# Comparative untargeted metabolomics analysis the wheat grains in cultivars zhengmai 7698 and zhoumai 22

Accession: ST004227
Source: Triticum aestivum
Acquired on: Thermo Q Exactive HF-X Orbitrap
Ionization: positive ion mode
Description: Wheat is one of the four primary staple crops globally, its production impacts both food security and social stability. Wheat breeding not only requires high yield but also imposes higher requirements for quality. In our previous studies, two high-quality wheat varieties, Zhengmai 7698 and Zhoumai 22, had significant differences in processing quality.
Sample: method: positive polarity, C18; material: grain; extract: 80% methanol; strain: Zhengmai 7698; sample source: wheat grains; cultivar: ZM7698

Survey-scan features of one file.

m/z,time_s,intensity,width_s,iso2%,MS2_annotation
449.2849,639,8.9e7,7,5,
443.2681,639,4.8e7,8,-,
381.2969,640,7.8e9,6,4,
341.3049,640,3.0e8,6,3,
413.3775,640,1.3e8,10,6,
359.3152,640,1.2e8,6,-,MG 18:0; C21H42O4 [M+H]+
739.6054,640,1.2e8,4,9,
780.5531,640,7.1e8,12,-,PC 36:5; C44H78NO8P [M+H]+
690.6002,641,1.8e8,6,10,
226.2166,641,2.8e7,6,-,
310.3101,642,5.8e9,7,2,
619.6131,642,9.3e8,5,11,
293.2837,642,3.1e8,7,3,
275.2732,642,1.2e8,7,3,C20H35+
240.2322,642,3.8e7,6,-,
268.2634,642,3.0e7,7,-,C17H34NO+
332.2919,642,6.4e9,8,2,
641.5952,642,1.8e8,7,11,
254.2479,642,4.0e7,7,-,
394.2626,643,3.4e7,9,-,
740.5644,643,2.8e7,9,13,
400.2799,644,3.8e7,8,-,
332.3105,644,3.1e7,5,-,
425.3234,647,8.7e7,5,3,
601.4437,647,2.8e7,7,-,
647.3634,649,3.7e7,6,11,
419.3282,649,2.7e7,6,-,
435.2869,650,4.9e7,5,5,
313.2736,652,5.3e7,12,-,
615.4952,653,1.5e9,11,9,
449.3388,653,4.8e7,5,-,
610.5404,653,3.0e7,9,-,
427.3569,653,2.8e7,5,-,C29H47O2+
613.4802,654,1.1e8,9,-,
643.5271,654,3.2e7,11,-,
619.5280,654,3.2e7,13,10,
631.4685,654,2.9e7,9,-,
405.3725,655,7.8e7,7,4,
803.5648,656,3.4e8,9,15,
775.5325,656,3.3e7,8,-,
647.4490,656,3.0e7,5,10,
1277.9421,656,8.7e7,7,38,
463.3180,656,7.3e7,5,5,
685.4349,658,1.3e9,10,11,
776.5794,658,4.3e7,8,10,
663.4532,658,4.9e8,9,12,
607.3908,658,5.2e7,9,10,C38H56O4P+
1347.8820,659,1.7e8,7,42,
1402.9694,659,2.8e7,6,-,
740.5219,660,7.1e8,8,12,PE 36:4; C41H74NO8P [M+H]+
599.5030,660,3.4e8,9,10,
762.5038,660,2.4e8,9,12,
784.4864,660,5.1e7,10,12,
701.4089,660,4.7e7,9,16,
1301.9422,662,8.4e7,7,43,
939.6009,663,7.6e8,9,18,
810.5995,663,3.4e7,19,-,
351.2868,664,5.2e7,5,-,
575.5031,664,5.0e7,24,-,C37H67O4+
979.5959,664,4.1e7,7,18,
639.4953,665,1.1e9,10,-,
226.9515,666,9.1e7,46,-,
629.4750,666,3.6e7,11,-,
797.5168,666,9.1e7,6,14,
656.4953,666,3.3e7,12,-,
736.5330,667,8.1e7,6,11,
730.5377,668,1.3e8,12,-,PC 32:2; C40H76NO8P [M+H]+
788.6078,669,2.8e7,19,-,
768.5534,669,2.7e7,15,-,
397.3827,670,3.4e7,9,-,
655.4918,670,7.5e7,12,-,
772.5845,670,4.4e7,13,-,C43H83NO8P+
961.5851,671,2.6e8,6,18,
671.4855,671,1.0e8,5,-,
801.5477,673,2.2e9,8,14,
617.5131,673,3.3e8,10,11,
796.5926,673,3.5e7,7,15,
306.2789,674,1.9e8,6,2,
337.2735,674,9.3e7,9,2,C21H37O3+
734.5689,674,4.4e7,10,-,
782.2834,674,3.1e7,7,6,
329.2425,674,2.9e7,5,-,
641.5070,675,1.5e8,18,-,
762.5038,675,7.8e7,9,-,
817.5210,675,3.3e7,9,-,
565.5664,677,4.4e7,12,9,C36H73N2O2+
857.5141,677,3.0e7,23,-,C43H79O13P [M+Na]+
784.4861,677,3.0e7,13,-,
673.5007,678,2.4e8,5,10,
184.0735,678,2.9e7,17,-,
758.5685,679,2.5e9,16,12,PC 34:2; C42H80NO8P [M+H]+
587.5482,680,1.4e8,12,8,
721.4773,680,3.4e7,12,-,
780.5504,681,1.2e9,12,-,C42H80NNaO8P+
312.3258,681,2.3e8,5,2,
334.3078,681,1.3e8,5,3,
848.5381,682,9.6e7,11,14,
116.9861,682,2.7e7,6,-,
149.0121,685,1.3e8,4,-,
965.6166,688,1.9e8,8,22,
